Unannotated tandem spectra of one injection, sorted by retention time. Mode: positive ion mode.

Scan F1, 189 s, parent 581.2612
[add_peak(115.054, 461); add_peak(125.066, 483); add_peak(150.989, 439); add_peak(196.113, 604); add_peak(203.032, 363); add_peak(218.050, 406); add_peak(231.074, 428); add_peak(249.125, 450); add_peak(251.089, 363); add_peak(267.149, 824); add_peak(281.140, 406); add_peak(283.147, 439); add_peak(290.083, 494); add_peak(292.016, 539); add_peak(295.150, 396); add_peak(307.159, 472); add_peak(311.142, 483); add_peak(321.170, 483); add_peak(323.146, 439); add_peak(323.171, 428); add_peak(324.148, 681); add_peak(325.167, 417); add_peak(337.104, 539); add_peak(339.142, 846); add_peak(341.154, 857); add_peak(365.133, 396); add_peak(397.141, 450); add_peak(399.651, 461); add_peak(403.176, 385); add_peak(417.160, 396); add_peak(419.141, 439); add_peak(423.120, 483); add_peak(507.505, 648); add_peak(578.689, 385); add_peak(579.149, 561); add_peak(579.199, 1000)]

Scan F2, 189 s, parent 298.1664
[add_peak(93.066, 264); add_peak(115.052, 349); add_peak(128.062, 341); add_peak(130.077, 264); add_peak(132.836, 116); add_peak(133.065, 1000); add_peak(141.066, 279); add_peak(145.066, 403); add_peak(146.091, 271); add_peak(146.108, 302); add_peak(155.071, 295); add_peak(173.066, 434); add_peak(185.092, 302); add_peak(203.069, 310); add_peak(211.073, 372); add_peak(212.090, 202); add_peak(221.118, 341); add_peak(227.163, 372); add_peak(233.075, 186); add_peak(239.238, 302); add_peak(243.139, 341); add_peak(246.162, 232); add_peak(246.815, 333); add_peak(249.078, 46); add_peak(249.185, 240); add_peak(257.237, 279); add_peak(258.080, 465); add_peak(258.248, 318); add_peak(261.035, 279); add_peak(267.083, 387); add_peak(267.282, 116); add_peak(269.042, 419); add_peak(279.130, 349); add_peak(281.140, 271); add_peak(283.159, 364)]

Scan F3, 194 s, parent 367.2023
[add_peak(96.961, 184); add_peak(111.077, 216); add_peak(115.997, 176); add_peak(139.074, 128); add_peak(147.079, 128); add_peak(165.845, 144); add_peak(189.089, 128); add_peak(195.102, 132); add_peak(218.027, 164); add_peak(234.122, 164); add_peak(241.008, 156); add_peak(241.228, 88); add_peak(251.089, 128); add_peak(253.042, 168); add_peak(253.989, 184); add_peak(260.042, 168); add_peak(265.138, 140); add_peak(268.780, 184); add_peak(271.089, 140); add_peak(271.742, 132); add_peak(274.079, 204); add_peak(279.131, 176); add_peak(280.163, 144); add_peak(286.131, 140); add_peak(289.132, 88); add_peak(309.178, 176); add_peak(314.055, 168); add_peak(320.393, 204); add_peak(333.161, 108); add_peak(342.236, 128); add_peak(349.078, 184); add_peak(350.205, 92); add_peak(351.223, 100); add_peak(353.098, 128); add_peak(365.134, 1000); add_peak(365.194, 124)]

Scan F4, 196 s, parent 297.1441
[add_peak(99.046, 176); add_peak(105.069, 215); add_peak(107.049, 210); add_peak(110.071, 224); add_peak(115.054, 176); add_peak(121.061, 229); add_peak(128.065, 273); add_peak(129.082, 195); add_peak(144.054, 200); add_peak(151.040, 259); add_peak(162.101, 195); add_peak(167.060, 215); add_peak(170.057, 200); add_peak(179.090, 224); add_peak(219.083, 171); add_peak(219.201, 181); add_peak(222.107, 200); add_peak(223.078, 234); add_peak(233.157, 195); add_peak(237.087, 259); add_peak(243.161, 215); add_peak(251.058, 224); add_peak(251.146, 254); add_peak(255.101, 234); add_peak(257.053, 176); add_peak(257.159, 200); add_peak(257.251, 190); add_peak(260.181, 229); add_peak(267.148, 171); add_peak(272.001, 171); add_peak(277.136, 268); add_peak(279.098, 215); add_peak(279.134, 1000); add_peak(280.139, 590); add_peak(281.136, 200); add_peak(295.153, 332)]

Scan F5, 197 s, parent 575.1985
[add_peak(107.052, 270); add_peak(144.061, 279); add_peak(145.904, 207); add_peak(167.073, 185); add_peak(175.030, 167); add_peak(181.063, 266); add_peak(194.094, 180); add_peak(197.014, 176); add_peak(199.056, 212); add_peak(208.063, 171); add_peak(217.052, 180); add_peak(241.089, 176); add_peak(273.082, 189); add_peak(289.071, 180); add_peak(300.201, 180); add_peak(308.171, 225); add_peak(309.122, 212); add_peak(310.131, 176); add_peak(331.156, 234); add_peak(331.235, 176); add_peak(333.129, 167); add_peak(337.109, 252); add_peak(337.163, 234); add_peak(342.210, 167); add_peak(343.146, 230); add_peak(351.063, 171); add_peak(351.186, 176); add_peak(356.108, 176); add_peak(402.146, 180); add_peak(425.087, 176); add_peak(458.162, 234); add_peak(534.663, 266); add_peak(551.967, 171); add_peak(573.212, 185); add_peak(573.363, 225); add_peak(575.205, 1000)]

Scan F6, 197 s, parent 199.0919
[add_peak(104.007, 1000); add_peak(107.082, 705); add_peak(115.077, 689); add_peak(137.067, 787); add_peak(137.093, 623); add_peak(137.954, 737); add_peak(139.034, 820); add_peak(153.097, 803); add_peak(154.059, 606); add_peak(155.071, 770); add_peak(155.106, 672); add_peak(156.071, 639); add_peak(158.007, 558); add_peak(161.011, 541); add_peak(161.140, 492); add_peak(170.057, 541); add_peak(175.035, 656); add_peak(179.079, 754); add_peak(180.028, 705); add_peak(181.087, 656); add_peak(182.994, 492); add_peak(183.098, 541); add_peak(187.050, 869); add_peak(191.053, 656); add_peak(191.086, 656); add_peak(197.079, 754); add_peak(197.117, 443)]

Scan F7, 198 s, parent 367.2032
[add_peak(85.066, 145); add_peak(111.124, 149); add_peak(144.034, 124); add_peak(160.993, 124); add_peak(186.098, 74); add_peak(202.015, 89); add_peak(215.060, 106); add_peak(217.048, 156); add_peak(220.103, 135); add_peak(253.134, 145); add_peak(267.158, 167); add_peak(269.058, 223); add_peak(270.251, 53); add_peak(281.079, 206); add_peak(282.085, 152); add_peak(290.087, 163); add_peak(299.102, 131); add_peak(307.172, 85); add_peak(315.167, 138); add_peak(316.054, 192); add_peak(325.134, 206); add_peak(331.181, 149); add_peak(332.152, 99); add_peak(339.073, 128); add_peak(347.069, 174); add_peak(349.197, 106); add_peak(350.198, 170); add_peak(358.693, 142); add_peak(364.962, 113); add_peak(365.133, 1000); add_peak(365.183, 106); add_peak(367.208, 415)]

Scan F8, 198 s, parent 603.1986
[add_peak(127.037, 438); add_peak(151.077, 461); add_peak(156.096, 517); add_peak(182.981, 483); add_peak(186.927, 528); add_peak(189.100, 573); add_peak(218.103, 461); add_peak(226.061, 584); add_peak(249.115, 348); add_peak(255.079, 427); add_peak(256.014, 528); add_peak(269.179, 360); add_peak(282.988, 404); add_peak(296.145, 472); add_peak(297.157, 393); add_peak(305.128, 899); add_peak(307.148, 427); add_peak(313.082, 416); add_peak(324.145, 517); add_peak(325.134, 360); add_peak(331.123, 360); add_peak(339.117, 461); add_peak(359.103, 438); add_peak(363.082, 427); add_peak(365.133, 1000); add_peak(366.142, 404); add_peak(367.449, 337); add_peak(380.078, 348); add_peak(381.138, 584); add_peak(391.264, 472); add_peak(403.128, 483); add_peak(425.124, 551); add_peak(426.076, 461); add_peak(439.124, 539); add_peak(469.150, 461); add_peak(601.294, 382)]

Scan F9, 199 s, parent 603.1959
[add_peak(168.003, 229); add_peak(181.053, 321); add_peak(223.001, 267); add_peak(259.103, 237); add_peak(267.119, 298); add_peak(267.168, 420); add_peak(288.175, 244); add_peak(307.158, 298); add_peak(309.080, 252); add_peak(315.146, 252); add_peak(321.122, 359); add_peak(323.142, 374); add_peak(327.209, 344); add_peak(343.105, 443); add_peak(345.184, 244); add_peak(347.199, 382); add_peak(349.163, 328); add_peak(351.171, 290); add_peak(355.222, 282); add_peak(397.081, 336); add_peak(405.200, 321); add_peak(406.139, 412); add_peak(410.947, 405); add_peak(415.084, 328); add_peak(471.205, 336); add_peak(513.197, 282); add_peak(513.707, 260); add_peak(518.133, 321); add_peak(542.539, 351); add_peak(559.169, 321); add_peak(571.063, 267); add_peak(575.022, 382); add_peak(589.193, 237); add_peak(589.328, 237); add_peak(600.221, 267); add_peak(603.193, 1000)]

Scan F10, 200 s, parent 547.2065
[add_peak(93.031, 199); add_peak(145.063, 185); add_peak(177.002, 153); add_peak(229.054, 208); add_peak(237.100, 176); add_peak(239.081, 199); add_peak(246.149, 218); add_peak(263.110, 144); add_peak(265.145, 148); add_peak(284.064, 222); add_peak(295.078, 134); add_peak(297.023, 190); add_peak(307.148, 301); add_peak(308.164, 167); add_peak(311.152, 199); add_peak(329.137, 139); add_peak(365.095, 190); add_peak(380.140, 194); add_peak(384.756, 176); add_peak(387.130, 139); add_peak(393.141, 185); add_peak(409.149, 153); add_peak(412.162, 194); add_peak(418.030, 153); add_peak(418.160, 181); add_peak(432.195, 194); add_peak(446.080, 213); add_peak(470.125, 213); add_peak(508.977, 185); add_peak(511.409, 162); add_peak(513.139, 213); add_peak(526.521, 222); add_peak(527.476, 204); add_peak(537.225, 153); add_peak(544.258, 176); add_peak(547.212, 1000)]

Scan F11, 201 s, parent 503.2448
[add_peak(109.102, 505); add_peak(134.103, 319); add_peak(136.062, 406); add_peak(151.074, 406); add_peak(181.049, 483); add_peak(191.144, 396); add_peak(193.014, 527); add_peak(195.180, 385); add_peak(203.066, 450); add_peak(206.141, 648); add_peak(209.157, 428); add_peak(237.156, 396); add_peak(249.097, 396); add_peak(251.127, 472); add_peak(253.048, 330); add_peak(261.100, 396); add_peak(267.168, 396); add_peak(279.124, 385); add_peak(281.273, 539); add_peak(283.156, 341); add_peak(284.165, 417); add_peak(291.125, 472); add_peak(301.071, 297); add_peak(307.078, 450); add_peak(309.129, 308); add_peak(325.138, 483); add_peak(331.022, 352); add_peak(341.139, 374); add_peak(343.102, 352); add_peak(345.158, 593); add_peak(368.194, 330); add_peak(371.206, 461); add_peak(413.197, 494); add_peak(430.166, 439); add_peak(459.381, 385); add_peak(500.198, 1000)]

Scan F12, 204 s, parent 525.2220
[add_peak(97.073, 292); add_peak(112.015, 273); add_peak(122.036, 280); add_peak(133.063, 317); add_peak(134.087, 385); add_peak(136.934, 348); add_peak(137.059, 1000); add_peak(151.038, 267); add_peak(163.075, 329); add_peak(164.804, 317); add_peak(165.049, 248); add_peak(168.059, 360); add_peak(169.850, 304); add_peak(223.935, 267); add_peak(229.079, 360); add_peak(248.096, 273); add_peak(265.103, 242); add_peak(266.099, 261); add_peak(267.154, 733); add_peak(267.764, 317); add_peak(283.173, 360); add_peak(286.057, 292); add_peak(301.112, 311); add_peak(305.142, 273); add_peak(309.094, 292); add_peak(309.168, 292); add_peak(323.135, 329); add_peak(327.156, 745); add_peak(376.158, 267); add_peak(427.103, 335); add_peak(435.197, 267); add_peak(454.171, 329); add_peak(478.095, 292); add_peak(505.047, 261); add_peak(517.545, 292); add_peak(523.088, 248)]

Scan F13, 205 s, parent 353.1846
[add_peak(97.067, 464); add_peak(123.078, 300); add_peak(142.082, 236); add_peak(161.092, 363); add_peak(181.104, 327); add_peak(201.007, 400); add_peak(201.908, 145); add_peak(204.035, 400); add_peak(209.112, 145); add_peak(211.132, 418); add_peak(225.110, 391); add_peak(231.186, 400); add_peak(235.128, 427); add_peak(236.121, 273); add_peak(241.077, 282); add_peak(262.014, 318); add_peak(263.043, 273); add_peak(272.067, 582); add_peak(273.072, 391); add_peak(285.081, 218); add_peak(296.046, 218); add_peak(301.174, 236); add_peak(303.157, 273); add_peak(310.098, 391); add_peak(313.325, 254); add_peak(315.153, 300); add_peak(316.154, 145); add_peak(317.042, 254); add_peak(317.837, 454); add_peak(332.098, 509); add_peak(333.125, 336); add_peak(338.150, 400); add_peak(346.684, 245); add_peak(351.181, 1000); add_peak(351.264, 173)]

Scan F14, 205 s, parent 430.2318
[add_peak(115.043, 747); add_peak(129.048, 557); add_peak(145.119, 354); add_peak(158.080, 569); add_peak(159.059, 392); add_peak(174.062, 734); add_peak(179.031, 607); add_peak(181.055, 519); add_peak(189.094, 519); add_peak(207.031, 380); add_peak(207.099, 544); add_peak(215.086, 342); add_peak(216.127, 481); add_peak(217.120, 557); add_peak(217.146, 456); add_peak(235.103, 607); add_peak(267.153, 380); add_peak(270.326, 645); add_peak(281.043, 342); add_peak(287.074, 696); add_peak(297.147, 456); add_peak(313.198, 531); add_peak(316.965, 342); add_peak(335.115, 443); add_peak(340.078, 392); add_peak(349.201, 468); add_peak(363.113, 506); add_peak(373.199, 481); add_peak(375.251, 506); add_peak(376.196, 645); add_peak(377.233, 468); add_peak(399.126, 430); add_peak(412.271, 392); add_peak(413.161, 316); add_peak(428.187, 405); add_peak(428.284, 1000)]

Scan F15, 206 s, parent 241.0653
[add_peak(78.976, 253); add_peak(95.046, 259); add_peak(98.070, 259); add_peak(99.052, 247); add_peak(109.071, 351); add_peak(109.102, 247); add_peak(119.090, 247); add_peak(125.100, 155); add_peak(128.114, 236); add_peak(137.095, 201); add_peak(141.052, 207); add_peak(161.061, 63); add_peak(165.087, 178); add_peak(179.138, 299); add_peak(190.092, 247); add_peak(195.141, 161); add_peak(196.138, 98); add_peak(198.946, 80); add_peak(204.080, 293); add_peak(207.137, 184); add_peak(215.977, 34); add_peak(221.121, 328); add_peak(221.158, 224); add_peak(223.069, 201); add_peak(224.081, 316); add_peak(224.135, 178); add_peak(239.122, 299); add_peak(241.067, 1000)]

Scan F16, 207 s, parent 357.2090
[add_peak(98.005, 397); add_peak(105.033, 459); add_peak(112.120, 378); add_peak(123.115, 1000); add_peak(125.057, 405); add_peak(142.976, 388); add_peak(145.047, 342); add_peak(159.064, 360); add_peak(163.076, 459); add_peak(202.107, 388); add_peak(206.095, 369); add_peak(212.090, 424); add_peak(212.171, 433); add_peak(216.118, 424); add_peak(217.974, 397); add_peak(233.078, 388); add_peak(246.162, 496); add_peak(250.151, 901); add_peak(250.976, 414); add_peak(254.113, 378); add_peak(256.103, 441); add_peak(272.114, 414); add_peak(282.098, 469); add_peak(301.005, 352); add_peak(301.109, 541); add_peak(301.150, 559); add_peak(303.150, 352); add_peak(313.107, 730); add_peak(319.155, 388); add_peak(320.201, 486); add_peak(341.209, 352); add_peak(343.164, 397); add_peak(349.108, 451); add_peak(355.094, 486); add_peak(355.168, 369); add_peak(355.193, 424)]

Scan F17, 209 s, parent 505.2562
[add_peak(95.087, 138); add_peak(96.898, 158); add_peak(97.032, 145); add_peak(108.969, 141); add_peak(109.025, 138); add_peak(113.100, 141); add_peak(119.085, 151); add_peak(125.091, 138); add_peak(126.983, 145); add_peak(133.100, 195); add_peak(135.116, 209); add_peak(153.028, 175); add_peak(165.172, 135); add_peak(170.119, 239); add_peak(175.143, 148); add_peak(191.141, 151); add_peak(193.161, 293); add_peak(194.161, 151); add_peak(208.077, 141); add_peak(211.103, 229); add_peak(211.170, 1000); add_peak(212.172, 290); add_peak(213.174, 182); add_peak(265.138, 131); add_peak(267.155, 354); add_peak(272.103, 138); add_peak(323.146, 165); add_peak(366.066, 141); add_peak(372.107, 148); add_peak(373.220, 337); add_peak(396.027, 182); add_peak(425.116, 178); add_peak(433.110, 202); add_peak(453.123, 178); add_peak(469.202, 148); add_peak(503.146, 141)]

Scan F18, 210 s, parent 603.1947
[add_peak(126.090, 481); add_peak(181.050, 494); add_peak(183.080, 658); add_peak(184.038, 506); add_peak(184.067, 519); add_peak(185.046, 620); add_peak(190.059, 595); add_peak(195.027, 494); add_peak(197.075, 595); add_peak(211.065, 658); add_peak(231.071, 582); add_peak(246.053, 532); add_peak(257.047, 645); add_peak(267.157, 1000); add_peak(319.094, 544); add_peak(323.199, 456); add_peak(336.965, 557); add_peak(341.202, 506); add_peak(343.172, 430); add_peak(358.094, 671); add_peak(363.215, 494); add_peak(366.889, 633); add_peak(429.168, 557); add_peak(429.881, 443); add_peak(441.150, 595); add_peak(441.305, 608); add_peak(443.247, 494); add_peak(473.134, 481); add_peak(479.197, 481); add_peak(489.328, 456); add_peak(502.723, 544); add_peak(552.108, 494); add_peak(564.693, 456); add_peak(565.332, 582); add_peak(583.199, 456); add_peak(600.699, 544)]

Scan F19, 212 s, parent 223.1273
[add_peak(85.011, 146); add_peak(105.887, 108); add_peak(119.087, 126); add_peak(121.098, 143); add_peak(125.097, 137); add_peak(147.118, 158); add_peak(171.032, 67); add_peak(173.026, 126); add_peak(177.091, 254); add_peak(181.042, 111); add_peak(190.055, 222); add_peak(191.103, 70); add_peak(191.141, 108); add_peak(193.119, 94); add_peak(205.067, 108); add_peak(221.082, 108); add_peak(221.114, 108); add_peak(223.130, 1000)]

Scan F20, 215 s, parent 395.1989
[add_peak(91.053, 126); add_peak(123.117, 93); add_peak(151.077, 95); add_peak(152.045, 112); add_peak(155.113, 98); add_peak(157.084, 133); add_peak(162.061, 126); add_peak(162.969, 114); add_peak(163.040, 102); add_peak(167.075, 124); add_peak(169.085, 124); add_peak(179.786, 141); add_peak(188.214, 117); add_peak(199.059, 90); add_peak(205.085, 95); add_peak(205.131, 121); add_peak(207.039, 88); add_peak(209.078, 105); add_peak(311.081, 88); add_peak(313.061, 86); add_peak(317.173, 114); add_peak(320.048, 95); add_peak(323.096, 88); add_peak(331.108, 90); add_peak(332.221, 88); add_peak(341.220, 95); add_peak(342.214, 114); add_peak(348.126, 98); add_peak(353.120, 129); add_peak(359.077, 102); add_peak(374.938, 86); add_peak(375.135, 86); add_peak(377.225, 93); add_peak(379.240, 100); add_peak(393.192, 398); add_peak(395.203, 1000)]

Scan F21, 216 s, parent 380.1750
[add_peak(82.040, 112); add_peak(85.931, 122); add_peak(91.081, 112); add_peak(121.101, 112); add_peak(126.074, 159); add_peak(136.081, 153); add_peak(150.071, 166); add_peak(152.050, 112); add_peak(165.023, 125); add_peak(167.137, 129); add_peak(172.114, 139); add_peak(175.069, 193); add_peak(191.056, 153); add_peak(199.062, 139); add_peak(205.767, 166); add_peak(224.180, 115); add_peak(227.095, 115); add_peak(233.039, 173); add_peak(233.078, 136); add_peak(243.170, 129); add_peak(245.080, 139); add_peak(247.115, 108); add_peak(248.141, 1000); add_peak(249.142, 366); add_peak(259.058, 142); add_peak(261.042, 119); add_peak(269.176, 183); add_peak(287.135, 156); add_peak(306.155, 159); add_peak(310.089, 193); add_peak(315.156, 125); add_peak(324.073, 142); add_peak(346.176, 230); add_peak(361.234, 149); add_peak(364.231, 115); add_peak(365.189, 166)]

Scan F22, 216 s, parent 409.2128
[add_peak(125.064, 962); add_peak(139.929, 264); add_peak(141.090, 679); add_peak(149.189, 717); add_peak(181.010, 717); add_peak(187.036, 283); add_peak(205.045, 603); add_peak(209.080, 981); add_peak(209.175, 170); add_peak(211.135, 924); add_peak(223.099, 924); add_peak(229.054, 793); add_peak(232.046, 321); add_peak(244.242, 170); add_peak(281.026, 566); add_peak(281.130, 887); add_peak(295.115, 755); add_peak(297.078, 547); add_peak(305.118, 547); add_peak(315.089, 509); add_peak(321.170, 415); add_peak(325.185, 1000); add_peak(337.086, 887); add_peak(352.190, 603); add_peak(354.142, 736); add_peak(358.135, 736); add_peak(372.088, 849); add_peak(390.182, 151); add_peak(390.245, 793); add_peak(393.216, 830); add_peak(398.141, 340); add_peak(407.195, 962); add_peak(407.243, 660)]

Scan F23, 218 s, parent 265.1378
[add_peak(99.048, 56); add_peak(101.057, 69); add_peak(111.048, 52); add_peak(115.056, 53); add_peak(123.065, 45); add_peak(131.922, 62); add_peak(132.055, 73); add_peak(139.116, 58); add_peak(142.080, 69); add_peak(156.109, 66); add_peak(175.135, 59); add_peak(183.102, 61); add_peak(189.089, 68); add_peak(197.120, 50); add_peak(205.087, 52); add_peak(205.153, 49); add_peak(207.098, 73); add_peak(209.119, 109); add_peak(212.067, 46); add_peak(213.123, 75); add_peak(214.972, 63); add_peak(216.976, 68); add_peak(222.954, 53); add_peak(227.050, 59); add_peak(231.132, 50); add_peak(235.073, 53); add_peak(243.068, 75); add_peak(243.117, 69); add_peak(244.099, 81); add_peak(247.159, 52); add_peak(249.065, 55); add_peak(249.108, 71); add_peak(249.152, 115); add_peak(255.753, 82); add_peak(263.123, 133); add_peak(265.141, 1000)]

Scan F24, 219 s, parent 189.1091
[add_peak(92.068, 260); add_peak(97.101, 211); add_peak(105.026, 221); add_peak(125.097, 510); add_peak(125.985, 221); add_peak(127.078, 186); add_peak(143.104, 221); add_peak(148.054, 98); add_peak(153.087, 157); add_peak(164.061, 59); add_peak(167.044, 93); add_peak(171.102, 1000); add_peak(172.030, 186); add_peak(172.105, 132); add_peak(173.055, 216); add_peak(185.119, 206); add_peak(189.110, 294)]

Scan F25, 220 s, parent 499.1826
[add_peak(125.000, 526); add_peak(143.107, 641); add_peak(147.055, 603); add_peak(151.039, 872); add_peak(153.087, 628); add_peak(174.094, 436); add_peak(182.051, 385); add_peak(200.240, 603); add_peak(201.083, 462); add_peak(211.138, 513); add_peak(231.095, 513); add_peak(245.064, 590); add_peak(253.071, 603); add_peak(269.140, 577); add_peak(291.163, 385); add_peak(295.085, 564); add_peak(295.119, 410); add_peak(296.132, 513); add_peak(317.135, 628); add_peak(332.842, 474); add_peak(333.082, 667); add_peak(335.181, 526); add_peak(339.154, 513); add_peak(386.187, 423); add_peak(389.122, 398); add_peak(393.259, 385); add_peak(433.252, 436); add_peak(444.241, 398); add_peak(465.271, 500); add_peak(468.823, 398); add_peak(477.273, 705); add_peak(479.210, 474); add_peak(479.254, 654); add_peak(496.185, 705); add_peak(497.180, 1000); add_peak(497.233, 436)]

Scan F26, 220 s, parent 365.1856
[add_peak(84.092, 737); add_peak(136.086, 843); add_peak(137.059, 843); add_peak(137.100, 632); add_peak(141.992, 807); add_peak(145.114, 825); add_peak(152.047, 597); add_peak(153.058, 719); add_peak(163.076, 895); add_peak(218.080, 702); add_peak(221.112, 719); add_peak(223.046, 579); add_peak(248.137, 702); add_peak(253.137, 649); add_peak(259.151, 807); add_peak(265.145, 579); add_peak(292.125, 632); add_peak(305.083, 860); add_peak(307.114, 667); add_peak(309.206, 614); add_peak(311.161, 843); add_peak(313.184, 877); add_peak(317.067, 597); add_peak(324.145, 597); add_peak(330.023, 737); add_peak(333.089, 526); add_peak(339.143, 772); add_peak(340.177, 755); add_peak(343.117, 562); add_peak(345.144, 597); add_peak(345.898, 1000); add_peak(347.095, 755); add_peak(347.182, 755); add_peak(350.213, 526); add_peak(363.168, 877); add_peak(363.210, 807)]

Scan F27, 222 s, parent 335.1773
[add_peak(137.067, 138); add_peak(151.060, 114); add_peak(155.046, 102); add_peak(161.089, 105); add_peak(167.065, 98); add_peak(173.092, 58); add_peak(179.068, 117); add_peak(180.045, 160); add_peak(181.946, 148); add_peak(183.846, 117); add_peak(187.110, 141); add_peak(212.137, 145); add_peak(213.132, 129); add_peak(221.118, 89); add_peak(223.093, 105); add_peak(226.112, 117); add_peak(274.083, 108); add_peak(277.110, 154); add_peak(279.061, 135); add_peak(280.150, 114); add_peak(300.149, 83); add_peak(301.174, 65); add_peak(302.177, 98); add_peak(303.160, 132); add_peak(318.171, 117); add_peak(319.180, 102); add_peak(333.147, 95); add_peak(333.176, 108); add_peak(335.182, 1000)]

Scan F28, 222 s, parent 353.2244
[add_peak(153.095, 211); add_peak(167.068, 147); add_peak(184.111, 181); add_peak(185.168, 206); add_peak(205.048, 196); add_peak(213.068, 172); add_peak(219.063, 225); add_peak(223.129, 206); add_peak(230.122, 221); add_peak(238.110, 221); add_peak(255.138, 230); add_peak(258.079, 240); add_peak(267.155, 147); add_peak(267.747, 162); add_peak(273.135, 235); add_peak(275.119, 177); add_peak(285.132, 191); add_peak(287.125, 167); add_peak(290.085, 230); add_peak(293.136, 225); add_peak(295.222, 157); add_peak(301.150, 162); add_peak(305.170, 368); add_peak(310.178, 225); add_peak(319.194, 152); add_peak(332.109, 230); add_peak(333.162, 191); add_peak(335.156, 191); add_peak(335.229, 98); add_peak(337.221, 186); add_peak(338.275, 118); add_peak(339.018, 162); add_peak(341.905, 186); add_peak(351.117, 201); add_peak(351.178, 1000); add_peak(351.215, 515)]

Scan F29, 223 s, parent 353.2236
[add_peak(107.964, 179); add_peak(127.073, 143); add_peak(139.107, 143); add_peak(151.111, 162); add_peak(161.026, 127); add_peak(165.891, 172); add_peak(170.858, 123); add_peak(203.217, 153); add_peak(205.042, 127); add_peak(209.043, 156); add_peak(229.109, 159); add_peak(237.110, 130); add_peak(237.131, 133); add_peak(249.122, 123); add_peak(250.065, 133); add_peak(251.168, 146); add_peak(267.079, 146); add_peak(268.099, 159); add_peak(286.128, 130); add_peak(290.246, 153); add_peak(290.813, 149); add_peak(293.155, 140); add_peak(296.975, 133); add_peak(300.060, 162); add_peak(309.199, 136); add_peak(312.093, 169); add_peak(315.839, 146); add_peak(317.152, 133); add_peak(327.032, 127); add_peak(329.324, 136); add_peak(333.243, 136); add_peak(334.172, 169); add_peak(335.214, 156); add_peak(337.876, 130); add_peak(351.178, 948); add_peak(351.212, 1000)]

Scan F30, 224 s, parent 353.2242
[add_peak(122.965, 77); add_peak(165.023, 157); add_peak(170.055, 122); add_peak(171.055, 59); add_peak(178.177, 88); add_peak(187.101, 96); add_peak(188.113, 88); add_peak(191.064, 138); add_peak(193.070, 104); add_peak(197.078, 104); add_peak(215.069, 152); add_peak(234.152, 66); add_peak(237.864, 72); add_peak(239.130, 88); add_peak(239.183, 53); add_peak(247.134, 93); add_peak(258.072, 112); add_peak(267.077, 51); add_peak(273.154, 120); add_peak(274.119, 96); add_peak(275.132, 128); add_peak(295.146, 85); add_peak(309.161, 80); add_peak(309.210, 130); add_peak(310.075, 112); add_peak(311.022, 82); add_peak(335.232, 96); add_peak(346.124, 93); add_peak(351.111, 80); add_peak(351.176, 542); add_peak(351.211, 370); add_peak(353.228, 1000)]

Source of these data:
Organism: Homo sapiens
Acquired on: maXis
Sample: material: skin swab
Title: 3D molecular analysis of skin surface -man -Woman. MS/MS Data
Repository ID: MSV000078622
